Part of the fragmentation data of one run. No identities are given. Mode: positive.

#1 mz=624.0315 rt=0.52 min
(477.987 4);(540.004 12);(622.028 100)

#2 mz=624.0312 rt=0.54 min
(477.987 5);(540.003 11);(622.028 100)

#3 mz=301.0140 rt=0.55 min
(107.060 16);(108.067 31);(159.076 4);(169.065 4);(170.069 8);(185.081 59);(186.088 100);(187.092 12);(204.031 24);(206.026 7);(219.042 8);(221.057 85);(222.062 9);(223.055 24)

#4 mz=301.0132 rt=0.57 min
(107.061 17);(108.067 24);(158.071 6);(159.080 6);(169.062 10);(170.069 9);(185.080 46);(186.088 100);(187.091 15);(204.031 26);(206.028 7);(219.041 8);(221.057 63);(222.061 7);(223.055 18)

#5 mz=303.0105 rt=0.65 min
(107.061 15);(108.068 35);(109.070 7);(142.053 5);(159.077 11);(168.054 5);(169.061 13);(184.072 5);(185.080 68);(186.088 100);(187.091 18);(204.030 14);(205.030 5);(206.029 5);(219.041 13);(221.058 49);(222.060 15);(223.054 25)

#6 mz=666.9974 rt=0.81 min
(184.073 6);(196.961 6);(295.200 8);(309.953 6);(349.966 6);(351.977 7);(399.262 6);(413.976 8);(415.963 6);(418.880 6);(421.912 7);(475.986 6);(477.981 8);(518.001 6);(519.993 8);(540.001 15);(558.018 12);(563.003 6);(582.664 6);(602.020 18);(622.027 100);(623.028 18)

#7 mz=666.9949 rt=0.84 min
(141.031 6);(250.936 6);(271.928 8);(287.054 8);(295.193 7);(297.795 7);(332.950 8);(352.951 7);(372.906 7);(374.936 7);(381.934 9);(413.978 8);(451.112 7);(478.037 7);(519.839 7);(519.996 12);(540.009 13);(558.006 13);(562.008 7);(602.023 8);(622.025 100);(623.025 19)

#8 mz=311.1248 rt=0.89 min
(92.965 10);(114.089 14);(115.057 10);(128.866 9);(133.067 10);(133.970 10);(152.039 17);(170.047 48);(183.039 10);(188.057 28);(196.013 17);(197.075 9);(198.040 100);(200.037 9);(200.129 10);(206.069 10);(216.053 69);(227.854 9);(234.063 20);(237.842 11);(299.099 15);(308.268 9)

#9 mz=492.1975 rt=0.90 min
(170.044 14);(172.043 77);(173.049 9);(188.057 16);(190.054 100);(191.057 11);(208.063 60);(226.073 11);(265.120 17);(266.028 37);(283.131 39);(284.040 34);(284.133 8);(285.126 85);(286.128 14);(301.143 28);(302.051 52);(303.137 51);(304.142 14);(379.112 43);(380.114 8);(397.123 31)

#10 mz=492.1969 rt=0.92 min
(136.073 7);(152.038 8);(170.047 10);(172.043 100);(188.058 11);(190.053 84);(191.058 7);(208.064 60);(226.073 10);(265.120 18);(266.028 35);(283.130 53);(284.040 57);(285.126 59);(286.131 11);(301.140 23);(302.050 31);(303.135 75);(321.149 10);(379.112 46);(381.115 7);(397.123 28)

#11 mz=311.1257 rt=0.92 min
(114.091 21);(142.072 9);(150.057 9);(152.037 27);(155.996 8);(159.060 13);(164.948 10);(170.048 66);(174.021 8);(186.018 8);(188.058 20);(197.098 9);(198.041 88);(198.093 33);(199.044 10);(199.112 8);(206.065 15);(216.052 100);(217.056 21);(234.063 32);(299.103 19);(305.115 13)

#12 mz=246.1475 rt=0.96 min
(96.078 8);(114.090 15);(122.027 6);(123.152 6);(124.004 9);(133.064 26);(136.072 100);(142.069 29);(142.101 6);(151.074 99);(151.139 6);(151.174 6);(152.036 30);(160.080 27);(161.085 6);(170.047 60);(187.030 6);(188.058 21);(189.058 8);(199.109 10);(206.065 8);(227.033 6)

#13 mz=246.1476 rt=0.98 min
(96.079 6);(114.089 29);(133.062 13);(136.073 100);(139.056 5);(142.068 22);(151.074 94);(152.035 24);(152.075 14);(153.040 6);(156.032 5);(160.078 12);(161.079 5);(170.048 44);(188.059 26);(189.060 11);(190.109 5);(190.976 5);(193.050 5);(199.110 17);(206.068 12);(208.062 5)

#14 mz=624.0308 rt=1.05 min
(477.987 5);(540.004 13);(558.014 5);(622.028 100)

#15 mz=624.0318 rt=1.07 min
(477.988 5);(540.004 13);(558.014 4);(622.029 100)

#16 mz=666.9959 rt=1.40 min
(165.007 11);(183.050 12);(185.944 11);(204.977 12);(288.953 13);(296.938 10);(305.959 10);(326.975 12);(353.957 10);(376.878 11);(393.972 13);(455.992 10);(473.186 12);(507.214 12);(525.798 11);(540.004 20);(558.031 14);(583.015 10);(602.018 35);(622.026 100);(623.033 20);(624.034 18)

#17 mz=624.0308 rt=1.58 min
(477.988 5);(540.004 13);(558.014 5);(622.028 100)

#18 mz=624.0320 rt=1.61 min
(477.987 5);(540.004 13);(558.014 5);(622.029 100)

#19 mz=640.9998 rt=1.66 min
(250.967 8);(254.925 8);(267.017 8);(280.075 8);(308.995 7);(319.030 8);(331.965 7);(380.886 9);(391.956 9);(393.962 7);(416.978 10);(502.800 7);(518.002 13);(539.478 9);(562.010 12);(582.020 13);(602.020 100);(602.118 8);(603.027 9);(622.036 11);(637.974 13);(639.004 8)

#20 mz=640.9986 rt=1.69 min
(100.006 10);(269.947 11);(318.870 9);(327.964 8);(331.903 10);(338.000 9);(394.980 10);(435.909 8);(439.014 9);(439.531 8);(445.531 8);(455.005 10);(455.985 9);(476.981 10);(518.007 10);(557.944 9);(562.010 12);(582.010 9);(599.949 11);(602.018 100);(603.015 21);(640.992 10)

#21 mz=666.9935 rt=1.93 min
(98.958 11);(245.944 11);(275.915 12);(312.980 15);(315.016 11);(329.993 12);(346.813 13);(357.236 13);(360.233 11);(375.968 14);(383.992 11);(387.208 14);(458.981 11);(480.295 11);(540.000 45);(542.747 14);(575.914 14);(602.023 28);(605.556 11);(622.025 100);(623.024 21);(648.996 13)

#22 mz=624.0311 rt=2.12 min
(477.987 5);(540.004 13);(622.029 100)

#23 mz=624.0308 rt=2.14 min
(477.987 5);(540.004 11);(558.014 4);(622.029 100)

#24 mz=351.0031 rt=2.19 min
(163.024 10);(175.931 9);(185.050 10);(193.077 7);(195.068 7);(195.099 7);(199.075 9);(201.022 8);(201.122 7);(207.031 7);(216.054 7);(244.161 7);(257.084 9);(271.935 7);(287.953 9);(288.982 11);(291.924 8);(293.926 7);(301.946 8);(309.141 7);(347.665 7);(349.181 100)

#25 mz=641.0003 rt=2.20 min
(125.989 8);(165.942 8);(190.970 8);(203.103 8);(259.900 8);(269.997 8);(302.882 11);(312.839 8);(321.099 9);(397.972 8);(411.887 10);(455.977 15);(496.460 8);(517.996 8);(538.012 8);(540.012 10);(582.032 12);(602.022 100);(602.123 10);(603.025 23);(617.962 10);(637.960 10)

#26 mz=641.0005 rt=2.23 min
(98.975 9);(123.995 9);(254.920 13);(270.053 11);(293.883 9);(338.995 11);(373.958 16);(397.231 9);(456.982 9);(475.580 13);(497.986 10);(518.004 11);(522.008 10);(540.003 15);(569.188 9);(582.013 21);(602.018 100);(602.105 10);(603.026 22);(607.308 11);(623.070 10);(637.959 12)

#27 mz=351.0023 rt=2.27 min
(127.989 8);(141.062 11);(148.088 8);(151.005 9);(170.013 8);(174.059 7);(174.973 8);(176.055 8);(204.045 8);(207.051 7);(211.928 10);(212.015 8);(221.063 8);(227.920 10);(229.899 9);(229.923 8);(253.170 8);(270.975 7);(285.181 9);(288.986 10);(309.173 10);(349.180 100)

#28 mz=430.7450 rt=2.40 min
(126.063 13);(127.083 23);(129.102 28);(130.083 22);(136.073 53);(147.113 22);(155.079 63);(169.132 100);(170.130 20);(192.102 24);(193.093 43);(197.127 41);(212.135 19);(230.150 33);(248.154 73);(252.140 13);(265.111 21);(283.145 18);(299.808 14);(318.143 40);(401.178 31);(411.224 18)

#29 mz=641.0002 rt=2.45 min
(129.104 22);(147.079 16);(155.078 18);(165.065 16);(169.093 21);(169.128 30);(199.106 17);(227.100 20);(231.070 16);(254.151 24);(268.137 16);(298.172 18);(321.199 16);(428.186 17);(486.695 17);(517.999 16);(519.986 19);(539.998 17);(582.014 18);(602.020 100);(603.036 20);(620.856 28)

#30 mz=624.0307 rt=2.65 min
(477.988 5);(540.004 13);(558.014 5);(622.029 100)

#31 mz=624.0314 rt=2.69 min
(477.986 5);(540.004 11);(622.028 100)

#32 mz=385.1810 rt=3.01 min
(110.072 4);(123.040 4);(141.055 4);(156.131 4);(157.147 7);(165.056 5);(176.000 5);(178.119 16);(183.147 16);(184.151 5);(191.182 4);(193.085 5);(195.010 6);(197.080 4);(197.113 5);(205.129 100);(206.132 7);(228.992 5);(253.141 6);(255.115 12);(309.168 5);(375.224 4)

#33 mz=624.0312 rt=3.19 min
(477.987 5);(540.003 11);(622.028 100)

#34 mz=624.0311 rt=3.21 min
(477.987 5);(540.005 11);(558.013 4);(622.028 100)

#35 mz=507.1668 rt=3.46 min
(92.865 13);(131.096 13);(133.064 93);(134.076 19);(189.020 39);(190.034 17);(207.031 83);(208.031 18);(225.042 100);(226.047 15);(229.071 16);(243.051 67);(249.044 15);(265.141 18);(282.068 13);(314.056 26);(321.096 13);(357.102 31);(359.118 13);(372.066 13);(375.108 50);(376.110 20)

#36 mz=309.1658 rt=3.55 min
(60.070 16);(123.047 11);(123.079 16);(133.098 12);(134.995 12);(136.055 12);(137.058 56);(138.060 17);(138.983 11);(143.057 15);(145.018 12);(152.116 20);(161.095 17);(163.109 11);(172.048 11);(176.148 12);(179.105 100);(193.082 21);(209.985 12);(220.099 12);(233.107 12);(250.143 12)

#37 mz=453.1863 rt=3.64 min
(80.891 18);(112.994 15);(129.118 15);(133.104 15);(149.060 13);(154.054 18);(159.011 16);(186.978 14);(209.070 15);(209.122 19);(235.088 16);(237.143 38);(251.123 27);(253.034 17);(253.122 14);(267.108 16);(306.143 14);(325.083 14);(389.147 14);(424.808 15);(448.056 14);(453.185 100)

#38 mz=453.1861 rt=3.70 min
(123.039 8);(130.966 8);(136.933 11);(149.104 8);(151.115 9);(160.909 8);(161.136 9);(162.922 8);(175.115 10);(177.014 7);(199.104 8);(201.007 7);(209.056 9);(239.092 7);(279.872 8);(302.112 10);(311.156 9);(325.170 7);(332.211 7);(341.249 7);(409.282 8);(453.186 100)

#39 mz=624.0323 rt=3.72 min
(477.986 5);(540.005 12);(558.014 4);(622.029 100)

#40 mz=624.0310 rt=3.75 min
(477.988 5);(540.004 12);(622.028 100)

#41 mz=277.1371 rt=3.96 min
(115.092 9);(120.066 11);(120.994 8);(133.064 15);(134.987 9);(149.025 11);(152.942 8);(161.892 8);(163.071 8);(164.926 9);(170.959 9);(188.963 8);(195.917 9);(201.046 9);(205.035 9);(207.041 8);(208.907 10);(219.053 12);(226.053 11);(260.209 10);(266.989 8);(277.136 100)

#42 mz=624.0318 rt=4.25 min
(477.987 5);(540.004 12);(558.015 5);(622.028 100)

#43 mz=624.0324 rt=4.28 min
(477.988 5);(540.004 12);(558.015 4);(622.028 100)

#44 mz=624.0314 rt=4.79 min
(477.988 5);(540.004 12);(622.029 100)

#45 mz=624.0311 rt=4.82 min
(477.987 6);(540.004 12);(558.015 5);(622.028 100)

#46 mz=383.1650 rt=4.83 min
(129.064 4);(175.014 100);(193.024 10);(227.046 13);(231.075 22);(257.088 4);(264.031 4);(275.067 26);(331.129 47);(341.238 4)

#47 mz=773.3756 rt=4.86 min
(175.014 10);(231.077 6);(275.065 5);(331.129 100);(332.131 16);(387.192 66);(388.194 13)

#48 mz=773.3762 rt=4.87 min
(175.014 8);(231.077 5);(275.065 7);(331.129 100);(332.132 17);(333.131 4);(387.191 72);(388.195 16);(389.196 5);(437.190 4)

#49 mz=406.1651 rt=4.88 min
(61.017 6);(150.161 6);(175.014 100);(176.020 12);(181.876 6);(193.019 15);(227.044 18);(229.074 6);(230.092 6);(231.074 21);(235.051 6);(249.097 6);(249.185 6);(261.158 6);(262.065 6);(275.065 18);(276.071 14);(331.128 87);(332.131 28);(333.140 7);(336.938 6);(387.188 13)

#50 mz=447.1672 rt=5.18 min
(109.075 15);(134.101 15);(149.039 18);(161.035 31);(219.096 14);(227.046 26);(234.150 14);(239.042 15);(249.041 15);(252.200 15);(259.008 25);(277.131 16);(283.977 15);(318.828 14);(331.212 16);(335.038 100);(365.714 15);(366.098 14);(388.000 15);(391.103 96);(392.099 27);(447.165 34)

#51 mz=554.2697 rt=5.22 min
(122.107 11);(144.041 24);(148.124 10);(149.134 18);(155.070 11);(157.047 95);(158.055 13);(171.065 29);(183.063 11);(186.087 12);(195.139 16);(212.102 12);(213.109 40);(220.168 11);(226.052 11);(267.156 12);(268.164 20);(296.160 14);(297.168 100);(298.171 19);(376.185 21);(420.174 31)

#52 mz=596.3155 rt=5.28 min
(165.086 9);(173.093 11);(184.070 100);(185.073 8);(223.091 12);(225.932 9);(245.216 9);(262.052 11);(264.054 13);(268.084 9);(309.159 9);(322.212 8);(337.267 8);(340.116 8);(364.195 9);(383.073 8);(398.790 8);(404.083 9);(408.892 10);(413.128 9);(437.198 10);(511.260 10)

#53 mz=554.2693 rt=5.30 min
(109.100 15);(119.085 6);(124.014 9);(140.064 9);(142.026 14);(144.040 21);(155.105 19);(157.050 20);(171.064 18);(176.991 7);(185.080 23);(198.148 7);(199.096 7);(213.110 14);(228.135 9);(257.137 100);(258.140 11);(264.137 7);(285.058 5);(336.152 11);(380.143 13);(381.150 6)

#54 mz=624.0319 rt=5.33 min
(477.988 4);(540.004 11);(558.016 4);(622.029 100)

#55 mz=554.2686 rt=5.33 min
(109.100 43);(140.069 17);(144.040 30);(155.106 16);(157.049 38);(184.079 9);(199.099 17);(213.109 26);(225.111 11);(226.048 10);(239.128 15);(257.137 100);(258.141 12);(259.139 12);(267.157 9);(273.002 9);(297.169 14);(313.154 11);(336.155 10);(376.254 9);(437.188 10);(504.350 9)

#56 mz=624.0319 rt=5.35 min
(477.987 5);(540.004 13);(558.014 4);(622.028 100)

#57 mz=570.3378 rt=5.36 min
(123.037 9);(137.091 7);(154.052 7);(179.070 8);(184.073 100);(185.073 18);(189.126 7);(220.129 7);(236.101 8);(239.094 9);(241.140 8);(259.100 10);(313.269 9);(385.229 7);(408.812 7);(412.219 10);(431.290 7);(477.981 8);(478.350 8);(504.351 12);(509.209 7);(536.348 7)

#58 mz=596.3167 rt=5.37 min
(139.089 9);(157.047 9);(163.064 10);(166.062 14);(168.062 9);(176.988 11);(183.071 9);(184.071 100);(185.074 10);(216.116 9);(222.088 28);(226.079 9);(231.981 9);(268.092 21);(282.108 16);(283.014 10);(284.091 12);(286.960 9);(289.129 10);(477.243 9);(504.340 11);(580.877 9)

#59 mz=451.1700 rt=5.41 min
(136.069 6);(136.088 6);(136.929 6);(137.080 7);(157.094 8);(164.025 7);(165.028 13);(186.063 7);(197.050 7);(205.111 6);(237.015 8);(244.094 6);(282.277 11);(295.189 8);(311.253 6);(331.227 6);(335.225 6);(341.173 6);(341.241 9);(350.049 6);(353.206 6);(451.172 100)

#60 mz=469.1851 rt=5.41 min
(109.100 8);(160.997 8);(182.032 8);(188.026 8);(200.028 8);(205.069 9);(240.831 8);(243.014 8);(269.952 8);(279.081 10);(296.134 8);(310.966 9);(318.097 9);(323.226 10);(334.018 9);(335.228 9);(343.136 8);(348.214 8);(361.253 8);(373.245 9);(439.090 8);(469.184 100)

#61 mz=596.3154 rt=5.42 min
(109.978 9);(131.055 8);(137.926 7);(170.057 6);(175.121 7);(184.072 100);(197.045 7);(243.014 7);(258.020 7);(285.017 9);(287.115 7);(298.846 6);(338.147 6);(340.120 16);(377.264 6);(387.690 6);(410.115 7);(440.198 7);(451.230 11);(457.234 10);(501.906 8);(545.163 7)

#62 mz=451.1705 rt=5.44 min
(133.062 7);(159.114 8);(175.013 7);(184.076 21);(239.107 8);(243.123 8);(295.248 9);(298.200 8);(309.254 8);(323.223 8);(327.184 8);(331.211 9);(333.129 7);(337.117 9);(337.275 8);(341.228 10);(349.253 9);(358.858 9);(359.254 8);(410.445 9);(436.179 7);(451.170 100)

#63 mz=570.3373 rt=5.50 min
(109.067 6);(124.997 15);(140.066 8);(149.060 6);(168.078 6);(173.083 8);(179.009 7);(184.072 100);(185.078 6);(186.078 5);(210.087 8);(229.951 9);(239.091 23);(240.098 7);(240.868 5);(251.166 6);(258.946 5);(269.062 5);(339.069 6);(455.182 8);(506.360 6);(568.351 5)

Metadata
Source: Homo sapiens
Mass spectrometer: maXis
Material: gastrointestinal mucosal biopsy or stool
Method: organic extract, maXis
Title: Human dataset
Repository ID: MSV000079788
